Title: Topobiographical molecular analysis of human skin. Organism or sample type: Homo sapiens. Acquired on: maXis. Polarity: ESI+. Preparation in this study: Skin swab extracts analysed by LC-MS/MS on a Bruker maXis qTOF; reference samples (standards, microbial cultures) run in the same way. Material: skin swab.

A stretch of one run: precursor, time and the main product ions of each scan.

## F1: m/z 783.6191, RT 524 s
115.074 4% | 115.110 9% | 117.090 8% | 159.135 4% | 173.153 19% | 174.156 7% | 175.132 4% | 231.193 5% | 233.175 8% | 289.235 4% | 291.213 4% | 365.132 4% | 424.339 3% | 445.314 4% | 772.591 4% | 773.088 3% | 774.054 3% | 775.548 3% | 780.596 91% | 781.097 100% | 781.599 61% | 782.097 21%

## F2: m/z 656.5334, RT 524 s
101.062 35% | 101.096 54% | 115.074 31% | 206.881 32% | 236.096 36% | 272.249 29% | 273.207 32% | 311.290 31% | 337.278 29% | 356.284 33% | 370.296 31% | 407.314 42% | 417.865 29% | 531.059 32% | 582.355 29% | 582.903 43% | 614.776 33% | 621.424 42% | 622.530 29% | 628.387 33% | 647.981 57% | 648.480 100%

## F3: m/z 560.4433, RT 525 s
101.096 11% | 115.075 16% | 115.112 41% | 117.091 52% | 166.128 12% | 173.153 100% | 174.156 19% | 175.134 48% | 176.135 14% | 204.151 18% | 231.156 10% | 231.196 41% | 233.176 82% | 262.193 13% | 289.238 16% | 291.217 38% | 292.221 17% | 349.259 35% | 350.262 28% | 407.298 17% | 465.336 27% | 524.392 11%

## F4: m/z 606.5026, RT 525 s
115.111 23% | 116.117 20% | 117.091 39% | 173.153 65% | 175.135 28% | 214.156 22% | 232.184 22% | 240.728 22% | 243.177 18% | 269.723 32% | 298.738 28% | 327.762 29% | 401.938 18% | 532.893 19% | 568.931 24% | 597.955 94% | 598.455 100% | 598.950 46% | 599.457 25% | 600.433 23% | 600.933 45% | 601.418 23%

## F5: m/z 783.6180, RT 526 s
115.111 14% | 117.091 8% | 173.153 23% | 174.157 2% | 175.132 7% | 231.194 13% | 233.177 3% | 234.179 2% | 241.206 3% | 269.717 3% | 349.258 2% | 365.133 3% | 371.241 4% | 737.492 3% | 772.081 3% | 772.580 3% | 773.084 3% | 780.445 2% | 780.595 98% | 781.096 100% | 781.596 56% | 782.101 13%

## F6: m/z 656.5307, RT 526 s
115.075 35% | 115.115 21% | 117.091 42% | 118.095 23% | 130.050 22% | 157.121 37% | 175.132 23% | 214.963 26% | 215.164 39% | 225.871 23% | 226.146 25% | 233.177 44% | 264.183 25% | 337.106 34% | 522.410 25% | 527.715 22% | 647.979 100% | 648.359 26% | 648.474 62% | 653.495 30% | 653.960 46% | 654.962 22%

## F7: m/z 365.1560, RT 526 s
105.032 64% | 107.969 100% | 320.285 61%

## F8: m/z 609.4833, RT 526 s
115.111 11% | 117.089 6% | 173.152 20% | 175.132 4% | 231.195 7% | 233.174 8% | 270.221 4% | 272.192 4% | 289.235 7% | 298.738 5% | 327.762 4% | 597.955 25% | 598.456 22% | 598.959 10% | 599.458 6% | 600.432 8% | 600.930 9% | 601.438 4% | 606.469 79% | 606.970 100% | 607.474 36% | 607.971 17%

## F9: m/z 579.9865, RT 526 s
115.112 15% | 117.091 10% | 173.153 25% | 214.153 8% | 231.195 10% | 233.175 8% | 269.718 13% | 272.198 7% | 289.239 6% | 298.741 7% | 327.764 7% | 349.257 6% | 568.936 50% | 569.435 58% | 569.937 15% | 570.438 6% | 571.411 21% | 571.915 16% | 572.415 6% | 577.449 100% | 577.949 97% | 578.452 30%

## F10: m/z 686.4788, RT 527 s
115.074 47% | 215.164 43% | 230.158 43% | 273.184 41% | 297.287 45% | 300.296 43% | 306.249 43% | 315.235 45% | 327.085 39% | 329.104 49% | 338.107 49% | 350.945 41% | 369.218 43% | 385.150 47% | 608.389 41% | 609.402 49% | 665.461 82% | 666.459 100% | 671.613 41% | 682.970 41% | 683.668 84% | 683.937 45%

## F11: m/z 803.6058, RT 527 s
112.088 9% | 141.113 100% | 142.115 11% | 143.156 5% | 262.866 5% | 293.896 5% | 363.920 6% | 419.247 6% | 439.211 11% | 493.840 6% | 495.265 16% | 496.268 11% | 499.325 5% | 510.161 6% | 552.332 6% | 607.389 7% | 624.869 5% | 664.442 8% | 707.524 6% | 733.501 18% | 734.515 6% | 801.536 8%

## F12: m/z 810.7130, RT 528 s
95.047 7% | 145.122 100% | 146.125 20% | 214.966 6% | 217.178 23% | 289.239 50% | 290.238 8% | 296.893 6% | 361.295 21% | 365.137 6% | 433.347 21% | 434.362 11% | 505.407 17% | 506.414 7% | 577.465 12% | 651.288 7% | 685.430 7% | 721.594 10% | 768.384 10% | 793.642 15% | 794.643 8% | 807.406 7%

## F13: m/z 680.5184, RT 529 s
115.072 3% | 147.118 4% | 251.048 8% | 327.078 34% | 328.082 9% | 337.107 3% | 365.136 7% | 383.141 45% | 384.144 9% | 439.204 49% | 440.208 12% | 441.209 3% | 495.265 19% | 496.268 10% | 607.388 9% | 608.394 5% | 611.434 4% | 611.929 3% | 663.454 100% | 664.456 59% | 665.460 15% | 666.463 3%

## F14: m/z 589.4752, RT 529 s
115.073 13% | 115.110 22% | 117.090 16% | 173.154 100% | 175.134 34% | 231.196 49% | 232.201 15% | 233.173 35% | 234.179 12% | 251.182 17% | 289.238 21% | 291.218 23% | 349.263 23% | 408.306 15% | 465.340 12% | 503.367 12% | 580.765 16% | 582.954 20% | 586.104 14% | 586.772 17% | 587.111 16% | 587.321 14%

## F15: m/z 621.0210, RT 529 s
115.112 12% | 173.154 32% | 175.141 21% | 176.135 12% | 269.719 13% | 283.740 12% | 312.755 13% | 386.825 18% | 447.307 13% | 600.424 15% | 608.899 13% | 611.972 35% | 612.471 16% | 617.433 34% | 617.936 48% | 618.140 12% | 618.431 45% | 618.512 12% | 619.083 13% | 619.117 12% | 619.280 14% | 619.413 100%

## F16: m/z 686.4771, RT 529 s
104.989 56% | 175.132 58% | 177.110 61% | 234.181 53% | 301.218 67% | 309.221 58% | 349.260 58% | 438.000 61% | 440.199 78% | 442.208 61% | 460.799 56% | 472.001 56% | 495.269 56% | 582.941 86% | 601.482 86% | 603.515 58% | 610.387 61% | 611.412 100% | 611.926 61% | 665.466 94% | 665.663 100% | 666.462 97%

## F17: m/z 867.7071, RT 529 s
115.111 48% | 159.096 22% | 173.152 100% | 174.150 21% | 185.137 21% | 202.255 22% | 207.116 22% | 227.203 32% | 231.195 47% | 233.174 34% | 241.210 22% | 289.239 21% | 290.242 22% | 291.237 22% | 365.131 21% | 488.325 30% | 601.424 23% | 785.539 21% | 786.046 21% | 790.497 21% | 864.499 23% | 865.771 20%

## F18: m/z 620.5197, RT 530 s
115.073 13% | 115.113 20% | 117.091 20% | 173.154 35% | 174.144 14% | 231.196 28% | 269.721 24% | 271.128 14% | 309.721 14% | 367.753 14% | 445.260 17% | 598.457 29% | 600.925 15% | 608.922 24% | 609.426 28% | 611.972 72% | 612.466 60% | 616.934 90% | 617.435 86% | 617.548 16% | 617.933 100% | 618.437 71%

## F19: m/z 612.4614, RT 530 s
115.111 4% | 117.090 2% | 173.153 9% | 214.154 6% | 231.195 3% | 243.176 7% | 272.197 5% | 272.699 3% | 301.220 3% | 330.237 2% | 371.241 2% | 387.274 3% | 600.433 8% | 600.935 10% | 601.436 7% | 601.940 3% | 608.947 78% | 609.449 100% | 609.951 68% | 610.451 21% | 610.952 7%

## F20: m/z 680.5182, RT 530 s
145.121 3% | 251.050 5% | 252.056 3% | 307.107 3% | 327.079 31% | 328.084 7% | 337.107 3% | 365.132 14% | 366.135 3% | 383.142 54% | 384.143 17% | 439.203 34% | 440.206 13% | 495.266 28% | 496.267 10% | 607.395 11% | 608.395 4% | 611.422 8% | 611.930 3% | 663.453 100% | 664.458 56% | 665.463 9%

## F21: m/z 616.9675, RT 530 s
115.111 45% | 173.154 54% | 174.159 21% | 175.134 18% | 231.197 34% | 233.171 54% | 280.187 17% | 313.255 18% | 347.275 20% | 368.253 17% | 597.955 32% | 608.418 100% | 608.925 62% | 609.425 66% | 611.464 17% | 611.962 33% | 612.039 20% | 612.472 39% | 613.428 30% | 613.476 26% | 613.875 22% | 613.932 58%

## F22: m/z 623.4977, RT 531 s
115.112 6% | 117.090 5% | 173.154 9% | 231.198 7% | 233.177 3% | 289.235 5% | 405.322 3% | 597.959 6% | 598.455 4% | 611.967 7% | 612.471 6% | 612.969 4% | 618.135 3% | 619.766 3% | 619.911 17% | 620.413 6% | 620.484 100% | 620.915 8% | 620.986 97% | 621.423 3% | 621.490 60% | 621.987 19%

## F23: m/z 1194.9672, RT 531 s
115.108 69% | 115.125 54% | 117.090 74% | 173.150 100% | 174.157 57% | 184.884 60% | 231.197 63% | 340.921 57% | 567.449 57% | 612.949 54% | 1160.622 54% | 1175.851 37% | 1178.878 54% | 1185.448 54%

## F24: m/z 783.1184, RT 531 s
115.079 3% | 115.112 10% | 116.117 4% | 117.091 7% | 173.153 19% | 174.158 3% | 175.132 4% | 231.196 8% | 232.181 3% | 233.174 3% | 289.240 5% | 369.258 4% | 563.387 2% | 611.431 3% | 611.922 4% | 612.431 3% | 772.070 6% | 772.577 5% | 773.083 6% | 780.595 100% | 781.096 88% | 781.597 50%

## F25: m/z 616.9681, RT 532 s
115.112 69% | 117.090 30% | 173.156 58% | 174.157 24% | 175.134 17% | 231.196 47% | 233.173 13% | 251.162 17% | 280.182 17% | 289.238 13% | 312.755 16% | 405.317 14% | 445.248 14% | 608.420 100% | 608.925 51% | 609.426 28% | 609.917 17% | 611.971 60% | 612.475 51% | 612.929 45% | 613.433 69% | 613.933 20%

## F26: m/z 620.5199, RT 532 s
115.112 26% | 117.091 14% | 118.097 13% | 173.154 57% | 175.132 8% | 231.195 28% | 247.043 9% | 289.241 12% | 309.202 10% | 597.949 16% | 608.416 24% | 608.920 13% | 609.921 17% | 611.971 45% | 612.472 39% | 612.973 24% | 613.476 13% | 616.931 78% | 617.435 97% | 617.934 100% | 618.439 38% | 618.922 18%

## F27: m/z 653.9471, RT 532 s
97.101 8% | 111.116 8% | 123.116 9% | 337.106 12% | 339.290 40% | 598.455 9% | 603.536 17% | 604.535 23% | 611.018 10% | 611.426 100% | 611.926 94% | 612.142 11% | 612.429 29% | 612.927 15% | 613.423 14% | 620.939 10% | 627.884 8% | 628.894 8% | 639.557 21% | 650.913 9% | 651.562 9% | 652.391 9%

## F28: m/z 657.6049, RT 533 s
95.086 9% | 135.113 8% | 136.127 8% | 153.001 9% | 166.128 9% | 251.160 8% | 264.807 8% | 339.289 100% | 340.294 17% | 357.301 19% | 547.336 8% | 593.888 8% | 601.909 8% | 603.535 40% | 604.540 30% | 610.421 9% | 611.430 25% | 611.930 22% | 612.429 26% | 613.426 8% | 621.553 17% | 622.558 9%

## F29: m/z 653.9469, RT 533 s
219.216 8% | 277.933 8% | 338.103 9% | 339.179 9% | 339.290 100% | 340.289 16% | 485.828 9% | 573.416 9% | 603.536 24% | 604.526 10% | 611.425 69% | 611.817 9% | 611.923 66% | 612.431 20% | 619.918 15% | 621.541 15% | 622.559 9% | 627.916 15% | 628.388 9% | 629.444 8% | 629.868 12% | 639.546 25%

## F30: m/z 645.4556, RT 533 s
115.108 5% | 173.153 5% | 233.182 7% | 247.043 6% | 424.323 6% | 443.279 7% | 546.174 6% | 563.850 6% | 579.441 6% | 597.949 6% | 599.925 6% | 611.422 100% | 611.924 74% | 612.430 16% | 612.930 20% | 625.916 14% | 626.914 11% | 642.391 6% | 642.483 9% | 642.988 6% | 643.493 9% | 645.457 15%

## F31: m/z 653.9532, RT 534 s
173.151 9% | 243.162 9% | 249.066 10% | 302.133 9% | 331.219 9% | 337.100 9% | 339.294 28% | 510.458 10% | 597.945 14% | 600.445 10% | 603.532 20% | 611.423 100% | 611.749 9% | 611.926 89% | 612.019 10% | 612.430 16% | 612.930 15% | 613.444 14% | 621.527 10% | 627.884 11% | 628.396 12% | 651.576 9%

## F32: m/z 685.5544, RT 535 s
117.088 43% | 157.123 81% | 215.174 29% | 233.170 43% | 270.705 30% | 302.794 30% | 371.231 30% | 389.272 25% | 607.478 34% | 611.427 91% | 611.931 100% | 612.422 69% | 612.934 38% | 646.361 26% | 653.902 37% | 677.045 46% | 677.501 58% | 678.016 53% | 679.485 26% | 682.539 37% | 682.885 41% | 682.981 34%

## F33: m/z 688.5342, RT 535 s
117.093 12% | 157.120 28% | 269.212 12% | 290.362 12% | 291.220 19% | 445.337 12% | 609.445 21% | 611.422 70% | 611.468 35% | 611.919 46% | 612.426 12% | 618.390 13% | 653.907 16% | 658.366 13% | 677.026 15% | 677.509 32% | 685.437 36% | 685.519 100% | 686.016 91% | 686.438 15% | 686.518 63% | 687.012 30%

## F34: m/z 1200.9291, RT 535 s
115.074 22% | 610.908 22% | 611.429 25% | 612.265 25% | 685.800 25% | 746.357 27% | 1058.250 25% | 1172.137 25% | 1195.769 21% | 1195.894 38% | 1196.903 100% | 1197.910 33% | 1198.909 38%

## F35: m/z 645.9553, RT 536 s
116.081 9% | 133.085 9% | 204.156 12% | 268.254 9% | 289.104 9% | 298.756 9% | 310.281 12% | 337.103 9% | 457.306 9% | 568.480 12% | 610.284 9% | 610.425 9% | 610.505 11% | 611.423 100% | 611.928 56% | 612.426 41% | 612.924 13% | 625.923 9% | 626.909 12% | 642.485 17% | 643.433 9% | 645.958 15%

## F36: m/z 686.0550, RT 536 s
157.123 79% | 203.186 28% | 225.038 27% | 234.187 27% | 264.180 28% | 270.711 26% | 284.072 27% | 290.729 38% | 417.304 26% | 515.726 26% | 611.421 100% | 611.922 34% | 612.428 70% | 619.411 33% | 665.453 37% | 677.005 74% | 677.503 64% | 679.488 38% | 681.271 28% | 682.471 26% | 682.974 49% | 683.483 29%

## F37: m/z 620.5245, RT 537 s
117.090 28% | 173.153 38% | 175.135 23% | 231.193 22% | 233.185 17% | 347.279 20% | 597.958 25% | 598.457 24% | 598.962 28% | 599.477 17% | 608.424 21% | 608.918 30% | 609.429 20% | 611.976 47% | 612.477 48% | 614.145 20% | 616.932 89% | 617.436 100% | 617.812 23% | 617.934 90% | 618.432 53% | 618.934 25%

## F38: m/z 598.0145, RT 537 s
115.111 40% | 117.091 19% | 173.153 100% | 174.156 12% | 175.133 19% | 214.156 19% | 231.196 35% | 233.174 37% | 241.201 9% | 243.175 22% | 269.719 36% | 270.219 14% | 272.196 14% | 289.236 10% | 298.740 27% | 299.242 15% | 327.762 24% | 328.260 8% | 330.241 11% | 356.780 15% | 357.281 9% | 463.367 9%

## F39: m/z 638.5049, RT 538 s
115.110 10% | 117.089 9% | 157.124 6% | 173.154 7% | 174.155 7% | 175.131 7% | 291.223 5% | 298.741 5% | 424.322 5% | 543.384 5% | 611.420 6% | 619.403 6% | 626.978 14% | 627.474 18% | 627.975 10% | 628.483 9% | 629.448 11% | 630.476 6% | 635.487 100% | 635.990 75% | 636.492 42% | 636.993 20%

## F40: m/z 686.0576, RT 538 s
117.090 41% | 124.082 28% | 129.986 29% | 157.121 69% | 175.133 88% | 215.166 33% | 273.205 38% | 290.721 30% | 293.191 27% | 319.755 28% | 328.258 28% | 435.323 26% | 611.420 29% | 611.930 100% | 649.432 28% | 664.675 31% | 677.131 27% | 677.168 34% | 677.510 30% | 682.508 36% | 682.990 70% | 683.476 27%

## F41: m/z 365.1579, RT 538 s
107.964 90% | 158.963 76% | 163.067 100% | 339.160 95%

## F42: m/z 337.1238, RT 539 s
111.125 100% | 151.093 91% | 184.893 86%

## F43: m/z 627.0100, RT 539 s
115.111 35% | 173.153 100% | 175.130 41% | 231.194 49% | 233.175 49% | 243.176 51% | 269.723 69% | 272.192 46% | 298.739 40% | 299.240 32% | 301.220 30% | 328.264 33% | 336.768 35% | 347.275 26% | 357.288 27% | 366.290 32% | 619.788 28% | 623.456 46% | 623.964 38% | 624.796 51% | 625.124 39% | 625.467 49%

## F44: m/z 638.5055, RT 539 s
115.112 7% | 117.091 6% | 173.153 15% | 175.134 4% | 231.195 8% | 233.174 4% | 269.718 4% | 289.238 3% | 298.741 3% | 327.763 3% | 328.263 2% | 356.784 2% | 626.977 13% | 627.478 14% | 627.977 7% | 629.455 5% | 629.957 5% | 630.458 3% | 635.490 100% | 635.992 79% | 636.492 45% | 636.992 13%

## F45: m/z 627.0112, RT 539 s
115.112 72% | 117.091 82% | 173.153 100% | 174.156 41% | 175.134 29% | 214.157 27% | 231.196 69% | 232.194 26% | 233.175 21% | 269.719 47% | 270.225 21% | 272.197 20% | 289.238 29% | 298.737 91% | 299.243 33% | 328.259 28% | 330.239 33% | 347.276 22% | 356.787 30% | 405.318 20% | 624.790 40% | 625.128 28%

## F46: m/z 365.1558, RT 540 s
111.121 100% | 118.086 71% | 192.945 55% | 195.067 68% | 226.945 68% | 243.106 48%

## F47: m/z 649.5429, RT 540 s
115.112 26% | 159.141 25% | 173.154 58% | 213.171 27% | 280.181 20% | 293.219 20% | 293.896 22% | 337.104 100% | 347.282 23% | 356.783 21% | 405.321 21% | 533.894 30% | 611.439 22% | 612.909 23% | 625.928 28% | 638.442 34% | 645.956 43% | 646.123 24% | 646.457 88% | 646.506 21% | 646.972 54% | 647.434 25%

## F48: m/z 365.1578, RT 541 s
120.994 100% | 243.104 68% | 245.103 75% | 278.911 71% | 280.907 71% | 306.225 71% | 351.209 75% | 363.173 61%

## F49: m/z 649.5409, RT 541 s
115.074 16% | 115.109 33% | 117.091 22% | 173.151 46% | 174.157 38% | 231.194 50% | 232.199 17% | 261.138 17% | 283.263 23% | 337.106 100% | 338.111 24% | 626.974 23% | 627.474 24% | 627.969 16% | 637.948 25% | 641.491 20% | 642.016 23% | 645.953 48% | 646.458 80% | 646.960 53% | 647.458 43% | 647.953 20%

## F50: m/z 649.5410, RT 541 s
117.093 20% | 173.155 30% | 174.161 17% | 175.128 14% | 231.194 17% | 291.220 13% | 337.106 41% | 365.129 15% | 626.970 23% | 627.482 15% | 637.443 22% | 637.941 22% | 638.432 19% | 640.994 40% | 641.489 48% | 645.953 59% | 646.453 100% | 646.958 98% | 647.195 13% | 647.462 43% | 647.635 15% | 647.963 34%

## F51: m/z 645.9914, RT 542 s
115.111 60% | 117.093 45% | 160.141 26% | 173.155 64% | 231.196 26% | 247.168 26% | 338.228 35% | 463.359 32% | 611.928 29% | 626.965 38% | 627.492 34% | 637.386 32% | 637.442 45% | 637.938 53% | 638.435 49% | 641.000 80% | 641.492 100% | 641.949 91% | 642.469 64% | 642.960 55% | 643.459 27% | 644.149 40%

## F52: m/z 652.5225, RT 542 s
115.111 4% | 117.092 5% | 173.152 9% | 174.157 3% | 231.189 2% | 289.232 3% | 337.106 6% | 342.280 3% | 626.978 4% | 627.474 4% | 629.944 2% | 640.988 3% | 641.487 8% | 648.931 9% | 649.442 8% | 649.504 100% | 649.607 5% | 649.932 7% | 650.005 83% | 650.444 4% | 650.510 53% | 651.011 14%

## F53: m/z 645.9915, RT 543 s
115.112 45% | 117.091 39% | 173.153 41% | 231.196 16% | 289.237 9% | 338.217 14% | 367.242 12% | 626.977 21% | 627.479 20% | 637.439 30% | 637.941 67% | 638.447 10% | 638.961 16% | 640.991 33% | 641.494 16% | 641.950 37% | 642.452 100% | 642.957 26% | 643.957 9% | 644.463 13%

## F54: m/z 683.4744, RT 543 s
100.083 10% | 242.062 9% | 260.984 10% | 281.160 9% | 309.277 9% | 319.745 12% | 338.107 17% | 366.142 13% | 447.251 10% | 611.428 14% | 626.957 9% | 640.443 54% | 640.947 100% | 641.451 38% | 643.489 10% | 648.434 9% | 649.927 10% | 654.941 9% | 657.414 13% | 663.452 11% | 677.487 14% | 681.591 10%

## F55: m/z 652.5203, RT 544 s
115.112 7% | 117.090 5% | 173.153 9% | 175.132 2% | 231.195 5% | 337.109 2% | 347.281 2% | 626.971 5% | 640.991 5% | 641.492 5% | 648.432 3% | 648.933 14% | 649.437 10% | 649.505 100% | 649.930 5% | 650.004 92% | 650.510 38% | 651.008 19%

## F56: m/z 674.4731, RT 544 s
173.156 8% | 245.066 6% | 261.151 9% | 281.242 9% | 337.106 10% | 364.951 7% | 365.135 7% | 405.324 6% | 600.373 7% | 627.475 8% | 639.921 9% | 639.977 7% | 640.446 100% | 640.949 48% | 641.447 34% | 641.952 16% | 654.931 10% | 665.495 8% | 671.932 9% | 672.002 8% | 672.479 9% | 674.469 22%

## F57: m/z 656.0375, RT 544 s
115.097 7% | 173.152 13% | 232.198 5% | 233.172 4% | 267.704 6% | 269.711 5% | 287.291 5% | 298.738 6% | 309.916 4% | 367.273 4% | 426.442 5% | 575.442 5% | 626.973 13% | 627.474 16% | 627.977 7% | 628.493 5% | 646.491 4% | 651.979 23% | 652.483 100% | 652.984 76% | 653.486 28% | 653.988 11%

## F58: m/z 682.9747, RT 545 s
192.149 6% | 249.081 5% | 270.280 5% | 298.739 7% | 365.130 5% | 389.782 7% | 512.809 5% | 623.403 6% | 637.465 7% | 640.317 7% | 640.443 100% | 640.946 64% | 641.447 45% | 641.957 12% | 642.445 8% | 649.417 7% | 651.420 7% | 656.478 7% | 656.935 9% | 657.405 12% | 676.155 7% | 680.512 7%

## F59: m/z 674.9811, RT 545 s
136.118 6% | 145.120 6% | 232.117 7% | 281.255 10% | 337.108 7% | 365.130 9% | 400.233 7% | 589.476 8% | 639.394 6% | 640.443 100% | 640.947 45% | 641.102 6% | 641.447 24% | 641.945 8% | 642.960 6% | 654.936 16% | 655.433 8% | 662.976 6% | 671.503 13% | 671.993 8% | 672.503 9% | 672.961 9%

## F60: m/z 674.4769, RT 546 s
100.087 8% | 295.263 8% | 316.687 5% | 337.117 5% | 365.132 5% | 366.140 5% | 418.800 5% | 639.389 5% | 640.446 100% | 640.948 74% | 641.083 6% | 641.311 5% | 641.444 38% | 641.954 12% | 648.420 5% | 655.964 9% | 663.999 6% | 667.559 5% | 670.934 6% | 671.502 17% | 672.517 7% | 674.473 14%
